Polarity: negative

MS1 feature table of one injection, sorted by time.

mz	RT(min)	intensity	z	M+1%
117.933	8.43	3.0e1	-	-
172.869	8.43	7.1e0	-	-
225.903	8.44	7.1e0	-	-
134.991	8.45	1.6e1	-	-
125.934	8.46	1.3e1	-	-
145.932	8.47	1.8e1	-	-
199.854	8.47	1.3e1	-	-
154.932	8.47	5.1e0	-	-
511.266	8.47	1.2e1	-	-
190.931	8.49	1.1e1	-	-
125.879	8.51	7.4e0	-	-
162.985	8.52	1.8e1	-	-
173.932	8.53	5.1e0	-	-
127.932	8.54	1.1e1	-	-
187.856	8.55	9.8e0	-	-
114.936	8.56	1.4e1	-	-
576.089	8.56	6.1e0	-	-
235.935	8.56	5.1e0	-	-
189.860	8.58	7.1e0	-	-
128.930	8.58	5.1e0	-	-
173.871	8.59	1.8e1	-	-
262.867	8.59	1.2e1	-	-
104.935	8.59	6.1e0	-	-
144.926	8.61	3.0e1	-	-
174.879	8.62	1.9e1	-	-
118.997	8.62	1.4e1	-	-
134.899	8.63	1.1e1	-	-
173.878	8.64	2.0e1	-	-
125.878	8.65	7.5e0	-	-
112.991	8.66	8.1e0	-	-
206.978	8.71	3.3e1	-	-
160.911	8.71	7.1e0	-	-
104.936	8.71	5.9e0	-	-
187.853	8.72	7.1e0	-	-
172.869	8.73	1.1e1	-	-
135.903	8.73	6.1e0	-	-
103.924	8.74	2.0e1	-	-
143.990	8.74	7.1e0	-	-
101.941	8.75	1.8e1	-	-
126.935	8.75	6.1e0	-	-
